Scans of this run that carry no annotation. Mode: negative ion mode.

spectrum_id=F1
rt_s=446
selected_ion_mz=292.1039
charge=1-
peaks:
83.0129|75 89.0235|999 142.0503|173
$$$$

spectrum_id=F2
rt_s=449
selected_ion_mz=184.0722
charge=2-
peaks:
94.0288|42 112.0507|59 124.0394|45 125.0586|61 140.0822|999 184.0750|144
$$$$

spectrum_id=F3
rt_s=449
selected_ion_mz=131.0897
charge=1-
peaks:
66.9795|9 71.0488|16 74.0124|9 77.0817|11 77.9393|13 85.0645|51 107.8731|13 114.9765|10 120.0330|10 131.0901|999
$$$$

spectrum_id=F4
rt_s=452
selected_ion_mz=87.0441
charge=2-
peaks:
70.6977|17 70.9430|18 74.0409|17 77.2149|18 77.2512|19 77.2664|21 77.2981|17 84.4076|21 87.0441|999 96.2286|21
$$$$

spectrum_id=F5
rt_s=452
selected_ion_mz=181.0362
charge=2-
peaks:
83.0237|17 96.0188|18 110.0232|25 110.0344|22 122.0219|17 136.0346|32 138.0301|163 164.0279|18 166.0119|21 181.0366|999
$$$$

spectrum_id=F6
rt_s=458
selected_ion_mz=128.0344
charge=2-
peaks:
77.3304|5 77.4511|5 77.9424|5 82.0289|10 86.3630|6 88.6297|6 97.4756|5 128.0346|999 133.9346|7 143.9188|6
$$$$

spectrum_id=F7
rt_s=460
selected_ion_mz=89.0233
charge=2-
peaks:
59.0126|51 71.0128|26 71.0277|16 74.0418|15 77.1368|18 77.2052|16 80.6015|15 86.3632|15 89.0235|999 96.2234|15
$$$$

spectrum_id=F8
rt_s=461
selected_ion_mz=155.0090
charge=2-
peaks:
111.0191|999
$$$$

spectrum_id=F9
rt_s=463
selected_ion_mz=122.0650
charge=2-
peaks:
77.0083|107 84.1708|106 107.8790|133 141.0909|333 155.9843|139 159.0729|120 171.1021|999 184.2941|126 199.1333|750 224.9514|109
$$$$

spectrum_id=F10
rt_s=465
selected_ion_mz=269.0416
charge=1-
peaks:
61.9873|999 206.0458|145
$$$$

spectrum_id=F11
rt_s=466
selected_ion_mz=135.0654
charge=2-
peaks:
57.0333|145 59.0125|496 69.0333|124 73.0284|999 80.5641|133 85.0283|197 87.0437|416 92.0242|153 117.0545|142 135.0652|337
$$$$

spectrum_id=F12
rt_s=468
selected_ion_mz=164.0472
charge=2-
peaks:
59.0128|461 119.0494|262 121.0287|208 134.0366|280 135.0445|693 147.0445|626 211.0763|211 239.1078|374 269.0823|429 283.0981|999
$$$$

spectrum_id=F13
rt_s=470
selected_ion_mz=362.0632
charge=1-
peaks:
111.0191|719 155.0092|999
$$$$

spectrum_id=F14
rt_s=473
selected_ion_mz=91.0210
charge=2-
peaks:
59.0128|165 59.9662|106 74.9898|999 75.9607|42 91.0212|172 93.0004|696
$$$$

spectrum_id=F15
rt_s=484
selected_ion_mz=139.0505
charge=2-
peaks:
79.9562|138 80.0369|362 95.0605|999 121.0398|451 139.0506|839
$$$$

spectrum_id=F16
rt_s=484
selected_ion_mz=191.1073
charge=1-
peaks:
55.0179|43 72.9921|68 73.0285|999
$$$$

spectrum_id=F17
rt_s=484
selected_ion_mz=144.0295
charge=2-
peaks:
72.0441|50 79.8816|45 82.0289|999 83.5061|47 87.4359|45 91.7078|51 126.0189|672 133.9324|53 144.0298|50 156.2160|46
$$$$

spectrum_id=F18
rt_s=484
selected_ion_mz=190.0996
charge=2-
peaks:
59.9838|89 76.9938|87 77.0514|93 77.0567|98 77.1008|82 84.2161|80 101.9793|82 118.0495|334 155.8976|93 190.0990|999
$$$$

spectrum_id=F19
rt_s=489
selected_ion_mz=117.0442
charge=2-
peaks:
54.1268|772 70.6947|780 74.0092|828 74.1497|857 77.4113|724 80.8349|803 80.9088|759 92.7311|727 134.0491|999 156.3614|971
$$$$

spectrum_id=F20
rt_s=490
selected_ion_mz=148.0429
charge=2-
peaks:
76.6571|75 80.0287|71 83.7039|82 83.7808|67 87.6438|81 87.9510|64 96.2239|70 100.0396|473 121.7857|70 148.0431|999
$$$$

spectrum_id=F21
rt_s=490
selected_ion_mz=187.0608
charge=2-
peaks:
72.9921|39 73.0284|41 75.0077|30 85.0285|31 87.0077|63 99.0443|38 101.0235|71 139.0393|34 157.0617|29 187.0608|999
$$$$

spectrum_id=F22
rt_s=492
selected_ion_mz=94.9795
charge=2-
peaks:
76.9690|999 94.9796|430
$$$$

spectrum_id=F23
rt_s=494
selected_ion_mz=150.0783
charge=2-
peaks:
85.0280|30 97.0651|49 111.0443|41 115.0391|92 129.0549|427 141.0732|95 150.0786|999
$$$$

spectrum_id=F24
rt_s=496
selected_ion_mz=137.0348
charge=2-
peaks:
66.0335|46 93.0449|999 137.0348|196
$$$$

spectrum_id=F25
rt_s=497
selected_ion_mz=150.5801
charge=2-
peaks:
83.0241|580 107.8821|76 108.0195|621 109.0033|526 115.0385|76 129.0548|321 130.0580|227 141.5744|143 150.5803|999 156.1321|73
$$$$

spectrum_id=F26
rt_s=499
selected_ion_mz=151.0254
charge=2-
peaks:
65.0132|17 83.0240|75 96.0194|5 108.0195|103 109.0034|57 151.0256|999 155.8536|6
$$$$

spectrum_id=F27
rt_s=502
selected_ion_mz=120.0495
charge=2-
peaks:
59.0128|999 70.6993|52 77.8340|56 83.0491|497 96.2290|53 109.0647|85 133.9618|70 135.0803|226 156.2515|78 181.0866|592
$$$$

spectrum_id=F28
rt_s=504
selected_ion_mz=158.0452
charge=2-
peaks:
82.0285|46 96.0445|169 126.0185|33 128.0345|810 158.0450|999
$$$$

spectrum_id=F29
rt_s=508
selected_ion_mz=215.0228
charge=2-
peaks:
71.0128|32 85.0285|33 96.9591|540 139.0393|39 215.0231|999
$$$$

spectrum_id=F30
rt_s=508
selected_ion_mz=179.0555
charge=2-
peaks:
59.0128|84 71.0128|67 73.0284|126 75.0077|41 89.0234|382 99.0443|30 101.0232|20 133.0498|52 161.0450|167 179.0558|999
$$$$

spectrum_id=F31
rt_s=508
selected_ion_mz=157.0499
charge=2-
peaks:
69.0330|29 70.0288|110 71.0127|44 85.0284|248 87.0077|166 97.0279|34 99.0441|85 113.0347|513 114.0187|92 157.0500|999
$$$$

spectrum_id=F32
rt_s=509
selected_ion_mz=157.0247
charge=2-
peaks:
69.0333|59 70.0288|226 71.0127|111 85.0285|429 87.0077|297 97.0283|61 99.0442|147 113.0347|999 114.0188|138 157.0250|162
$$$$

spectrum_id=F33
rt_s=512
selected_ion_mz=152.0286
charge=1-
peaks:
108.0194|71 108.0443|16 109.0161|33 109.0230|194 127.0344|16 152.0296|999
$$$$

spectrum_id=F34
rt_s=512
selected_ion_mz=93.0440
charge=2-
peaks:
70.8930|203 70.9291|175 71.0130|999 74.9894|259 76.9862|578 77.2323|242 77.2933|187 88.4494|179 94.9968|501 107.8817|250
$$$$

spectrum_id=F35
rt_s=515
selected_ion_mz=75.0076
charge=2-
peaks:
59.9661|36 70.6988|7 72.9920|50 75.0077|999 77.1884|8 77.2103|9 80.7272|8 84.3861|10 86.3664|9 93.0001|36
$$$$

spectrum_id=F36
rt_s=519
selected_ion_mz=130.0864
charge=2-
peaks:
70.9420|5 77.1902|5 77.4003|5 77.9393|5 84.3612|6 130.0866|999 133.8764|8
$$$$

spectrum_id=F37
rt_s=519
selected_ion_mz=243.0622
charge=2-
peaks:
140.0348|79 153.0300|999 183.0409|155 243.0628|334
$$$$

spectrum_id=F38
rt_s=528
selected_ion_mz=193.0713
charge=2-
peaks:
59.0128|95 71.0128|76 85.0283|38 87.0439|39 89.0234|387 91.0389|56 101.0234|136 115.0392|36 175.0604|30 193.0716|999
$$$$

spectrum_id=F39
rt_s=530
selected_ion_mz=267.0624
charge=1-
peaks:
71.0128|64 92.0369|112 108.0321|54 115.0028|265 122.0240|187 136.0273|85 151.0507|999 177.0669|52 223.0727|495 267.0627|771
$$$$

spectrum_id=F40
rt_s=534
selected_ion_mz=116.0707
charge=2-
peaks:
54.1277|11 73.9475|14 77.1953|11 77.9424|12 84.3562|12 86.3639|11 96.2275|12 98.0237|13 116.0708|999 133.8476|17
$$$$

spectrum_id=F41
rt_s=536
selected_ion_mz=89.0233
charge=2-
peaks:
59.0125|56 65.1088|14 70.6055|16 70.6516|15 71.0126|27 77.9483|18 86.3686|17 89.0234|999 96.2316|20 107.8861|21
$$$$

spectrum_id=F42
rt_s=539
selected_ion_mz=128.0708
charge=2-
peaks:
58.9448|9 76.7049|11 80.1076|9 80.1506|10 83.8387|13 83.8438|9 87.7821|10 107.8938|10 128.0709|999 134.1816|10
$$$$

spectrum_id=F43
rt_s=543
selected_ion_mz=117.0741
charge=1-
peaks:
66.9107|10 71.0491|13 79.9436|16 79.9839|15 79.9897|18 117.0744|999
$$$$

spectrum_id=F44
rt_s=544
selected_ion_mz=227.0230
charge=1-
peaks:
79.9561|31 80.9642|746 115.0390|76 127.0396|56 209.0128|38 227.0233|999
$$$$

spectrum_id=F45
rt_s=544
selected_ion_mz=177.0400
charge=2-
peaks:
59.0127|57 87.0078|999 129.0185|130 177.0401|332
$$$$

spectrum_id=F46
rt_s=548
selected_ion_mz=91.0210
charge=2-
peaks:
59.0128|63 59.9662|120 74.9898|999 75.9613|47 91.0211|174 93.0003|733
$$$$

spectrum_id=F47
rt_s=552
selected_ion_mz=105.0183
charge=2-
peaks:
59.0128|121 71.0028|23 72.9921|339 74.0549|22 75.0078|201 77.3078|21 77.3123|21 80.7525|22 105.0184|999 107.8816|23
$$$$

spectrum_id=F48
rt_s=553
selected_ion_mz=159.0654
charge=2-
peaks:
115.0755|999 141.0549|104 159.0657|743
$$$$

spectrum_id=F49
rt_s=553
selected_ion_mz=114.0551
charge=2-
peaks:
66.0338|9 70.6992|9 73.4566|9 76.6842|11 76.6888|9 80.1341|9 83.7747|8 86.0235|8 96.2262|8 114.0552|999
$$$$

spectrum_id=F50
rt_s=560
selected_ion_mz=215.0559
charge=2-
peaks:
71.0128|22 73.0285|22 75.0077|42 85.0285|36 87.0078|54 101.0235|23 125.0236|29 139.0394|32 145.0976|124 215.0561|999
$$$$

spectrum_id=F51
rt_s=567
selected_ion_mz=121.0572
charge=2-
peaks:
59.9840|102 71.0128|139 71.0487|112 77.3569|97 77.3724|97 77.9444|99 92.7051|96 99.0439|114 121.0574|999 134.0424|106
$$$$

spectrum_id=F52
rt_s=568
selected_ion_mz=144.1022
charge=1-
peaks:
58.9384|23 74.0349|19 74.0585|21 74.0635|19 85.0287|15 107.8849|21 133.9168|20 144.1023|999
$$$$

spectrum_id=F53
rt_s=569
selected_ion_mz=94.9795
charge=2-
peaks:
76.9691|999 94.9797|433
$$$$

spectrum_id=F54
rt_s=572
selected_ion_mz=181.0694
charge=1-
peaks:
72.0080|77 73.0113|29 93.0338|46 94.0371|75 119.0495|25 120.0527|155 164.0430|414 181.0698|999
$$$$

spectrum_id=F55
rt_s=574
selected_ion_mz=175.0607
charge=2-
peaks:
85.0649|291 113.0599|215 115.0392|587 131.0451|39 131.0706|72 132.0656|41 145.0612|100 157.0502|109 175.0607|999
$$$$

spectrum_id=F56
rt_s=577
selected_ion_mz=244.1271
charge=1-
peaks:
140.0820|23 154.0437|16 163.1119|6 164.1156|73 182.1267|48 184.0727|18 200.1043|114 226.0878|8 226.1167|85 244.1274|999
$$$$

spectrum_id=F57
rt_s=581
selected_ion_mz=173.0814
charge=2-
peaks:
83.0491|56 111.0807|885 129.0915|67 173.0816|999
$$$$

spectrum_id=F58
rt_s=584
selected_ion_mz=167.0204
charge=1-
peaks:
69.0084|29 96.0193|49 97.0034|12 124.0144|244 142.0251|11 167.0206|999
$$$$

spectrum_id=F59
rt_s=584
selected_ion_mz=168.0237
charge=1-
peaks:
69.0079|18 96.0192|24 97.0222|23 124.0146|67 125.0186|182 143.0274|15 168.0244|999
$$$$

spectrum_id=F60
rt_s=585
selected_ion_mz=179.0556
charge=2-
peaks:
59.0128|82 71.0126|37 73.0284|61 85.0284|32 101.0237|56 119.0342|594 161.0454|94 179.0558|999
$$$$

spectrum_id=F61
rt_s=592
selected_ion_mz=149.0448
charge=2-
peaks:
57.0333|80 59.0128|999 71.0125|74 73.0283|83 83.0123|159 86.3685|45 87.0440|51 101.0235|495 149.0452|347 156.4000|75
$$$$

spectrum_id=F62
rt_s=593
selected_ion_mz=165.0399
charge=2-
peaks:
59.0128|68 71.0125|28 75.0078|448 121.9986|22 129.0184|58 147.0293|115 149.0092|34 165.0400|999
$$$$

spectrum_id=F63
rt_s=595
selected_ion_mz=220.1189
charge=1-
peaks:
60.9921|999 99.0441|205 128.0711|42 158.1181|105
$$$$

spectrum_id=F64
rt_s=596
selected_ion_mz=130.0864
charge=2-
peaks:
54.1312|11 57.9717|10 58.9407|12 67.6832|10 70.8464|10 77.1851|12 83.5670|10 112.9178|12 130.0865|999 133.9275|13
$$$$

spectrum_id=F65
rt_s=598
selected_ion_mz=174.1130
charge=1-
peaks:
77.9431|8 88.0394|106 96.0804|13 107.8814|10 128.0348|11 128.1078|9 130.0871|11 156.0661|109 156.1031|7 174.1131|999
$$$$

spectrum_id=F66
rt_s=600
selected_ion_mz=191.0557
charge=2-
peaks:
59.0124|18 71.0126|11 85.0285|87 87.0076|10 93.0331|33 101.0227|27 127.0387|9 134.0236|8 156.3227|8 191.0559|999
$$$$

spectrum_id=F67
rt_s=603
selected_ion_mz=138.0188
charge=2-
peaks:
66.0338|75 94.0289|999 138.0190|287
$$$$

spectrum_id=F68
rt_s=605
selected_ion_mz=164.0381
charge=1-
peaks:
60.9742|76 63.9614|535 72.0079|208 76.9692|585 79.9563|516 80.9640|61 100.0394|853 147.0447|371 149.0141|143 164.0381|999
$$$$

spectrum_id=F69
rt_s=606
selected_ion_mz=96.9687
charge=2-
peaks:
54.1286|74 60.9920|579 70.0604|61 70.6983|65 70.7023|81 73.6992|62 76.7458|72 76.9685|287 78.9576|290 78.9656|999
$$$$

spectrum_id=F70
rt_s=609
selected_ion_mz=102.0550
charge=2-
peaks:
58.9418|21 62.8678|21 70.7021|27 70.9724|29 71.0248|23 74.0246|21 77.2738|30 77.9501|23 84.4585|26 102.0552|999
$$$$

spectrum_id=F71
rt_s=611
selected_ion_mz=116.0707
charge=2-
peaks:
51.3137|14 54.1278|20 61.8017|15 73.9641|17 84.3533|15 86.3650|17 88.0160|21 96.2289|29 116.0709|999 133.9579|24
$$$$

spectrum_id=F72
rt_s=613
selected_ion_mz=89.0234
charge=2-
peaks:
59.0126|23 70.9899|15 71.0124|50 73.8737|15 77.2154|16 77.3014|15 80.6816|14 84.4527|16 89.0235|999 96.2249|18
$$$$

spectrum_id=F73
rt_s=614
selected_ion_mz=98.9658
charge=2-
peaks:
58.9364|175 60.9920|999 76.5976|179 77.9447|200 83.7473|184 83.7521|180 83.9247|181 86.3647|182 91.9110|184 92.1154|200
$$$$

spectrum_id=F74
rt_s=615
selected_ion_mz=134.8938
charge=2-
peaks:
99.9248|96 134.8939|999
$$$$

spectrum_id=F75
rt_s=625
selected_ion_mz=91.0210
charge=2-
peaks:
59.0127|48 59.9662|125 74.9897|999 75.9611|56 91.0211|184 93.0004|738
$$$$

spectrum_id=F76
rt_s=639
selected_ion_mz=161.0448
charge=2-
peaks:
87.0077|90 89.0234|999 117.0547|119 161.0450|565
$$$$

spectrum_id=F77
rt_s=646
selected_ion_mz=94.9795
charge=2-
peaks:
76.9690|999 94.9796|425
$$$$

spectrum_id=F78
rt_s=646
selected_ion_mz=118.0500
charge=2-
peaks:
72.0081|627 74.0237|999 118.0500|375
$$$$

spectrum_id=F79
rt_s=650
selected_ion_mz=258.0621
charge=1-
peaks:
110.0239|999 196.0614|561 198.0886|66 240.0518|55 258.0634|44
$$$$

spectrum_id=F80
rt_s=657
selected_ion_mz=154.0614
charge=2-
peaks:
67.0289|38 72.0080|45 80.0368|36 81.0449|46 93.0448|283 108.0557|30 110.0714|71 136.0509|60 137.0348|213 154.0616|999
$$$$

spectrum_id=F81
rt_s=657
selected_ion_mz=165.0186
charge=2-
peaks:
75.0077|75 121.0286|999 165.0181|181
$$$$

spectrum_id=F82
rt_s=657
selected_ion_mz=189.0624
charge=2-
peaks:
103.0504|999 146.0565|376
$$$$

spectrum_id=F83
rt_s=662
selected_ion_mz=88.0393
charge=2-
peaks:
70.5321|14 70.5760|11 73.5651|13 76.7979|11 76.8481|14 76.8606|11 76.8663|12 76.8713|11 83.9375|14 88.0394|999
$$$$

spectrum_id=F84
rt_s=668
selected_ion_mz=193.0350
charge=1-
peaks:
59.0128|794 71.0128|478 72.9921|974 73.0285|308 85.0285|402 101.0234|354 103.0026|404 113.0235|999 131.0341|339 193.0350|604
$$$$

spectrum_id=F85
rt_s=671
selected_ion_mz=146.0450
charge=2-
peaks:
85.0285|999 102.0550|100 103.0504|163 146.0450|219
$$$$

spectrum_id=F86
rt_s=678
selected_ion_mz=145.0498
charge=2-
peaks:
81.0333|130 83.0491|748 101.0598|999 107.8746|50 127.0496|63 134.0112|53 145.0500|729 156.3071|60
$$$$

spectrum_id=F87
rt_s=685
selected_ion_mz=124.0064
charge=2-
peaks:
79.9564|751 124.0066|999
$$$$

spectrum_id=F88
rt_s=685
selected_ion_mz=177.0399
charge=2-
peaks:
75.0077|999 87.0077|185 89.0234|727 101.0236|83 105.0178|57 115.0385|50 119.0339|75 159.0294|211 177.0402|598
$$$$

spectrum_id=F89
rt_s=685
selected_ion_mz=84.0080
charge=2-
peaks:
58.9305|999 63.3097|520 65.3818|581 73.7446|583 73.9822|524 74.0553|608 80.4952|855 86.3553|789
$$$$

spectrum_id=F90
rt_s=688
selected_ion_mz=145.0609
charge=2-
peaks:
81.0331|184 83.0492|843 84.0439|166 101.0598|962 109.0391|168 125.0339|147 127.0503|799 128.0344|371 145.0607|999 156.2377|54
$$$$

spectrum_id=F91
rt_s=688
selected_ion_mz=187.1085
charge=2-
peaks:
143.1184|101 145.0976|999 187.1088|451
$$$$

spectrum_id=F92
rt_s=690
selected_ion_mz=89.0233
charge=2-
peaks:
58.9350|13 59.0129|20 64.4145|12 70.9359|15 71.0128|22 74.0327|11 77.1833|16 77.9403|12 87.0076|15 89.0234|999
$$$$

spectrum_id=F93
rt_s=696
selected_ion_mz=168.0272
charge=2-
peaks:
98.0237|23 100.0395|253 140.0321|64 168.0273|999
$$$$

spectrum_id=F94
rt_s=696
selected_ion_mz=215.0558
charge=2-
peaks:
72.9922|48 97.0649|54 138.0313|116 153.0551|999 215.0558|272
$$$$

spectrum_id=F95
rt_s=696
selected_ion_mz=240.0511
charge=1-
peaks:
66.0338|128 94.0289|312 115.0027|220 124.0396|999 196.0606|47 240.0518|196
$$$$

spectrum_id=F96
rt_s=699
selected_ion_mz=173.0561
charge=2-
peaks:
83.0604|131 85.0762|127 102.0551|116 111.0555|514 128.0345|999 129.0661|456 131.0818|211 146.0452|350 155.0456|135 173.0567|461
$$$$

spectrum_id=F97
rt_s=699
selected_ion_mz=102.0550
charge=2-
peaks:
79.9564|18 80.1404|19 83.6590|19 83.6769|22 83.7203|25 86.3609|24 91.8067|18 96.2230|23 102.0551|999 107.8764|24
$$$$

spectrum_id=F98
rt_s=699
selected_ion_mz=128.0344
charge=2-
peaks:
76.3925|12 76.5219|10 79.9631|9 82.0282|11 83.5422|9 83.6363|12 87.5739|10 107.8789|9 128.0345|999 134.1044|10
$$$$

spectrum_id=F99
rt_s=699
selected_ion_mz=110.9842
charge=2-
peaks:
78.9581|999 110.9843|45
$$$$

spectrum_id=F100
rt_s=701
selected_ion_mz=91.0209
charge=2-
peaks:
59.9662|118 74.9898|999 75.9612|56 91.0211|164 93.0004|707
$$$$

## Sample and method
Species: Homo sapiens
MS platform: Thermo Q Exactive HF hybrid Orbitrap
Clinical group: peanut allergic
Material: feces
This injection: allergic infant: Allergic 8 yrs; chromatography: HILIC; SeQuant ZIC-pHILIC (150 x 2.1 mm,5um)
Study: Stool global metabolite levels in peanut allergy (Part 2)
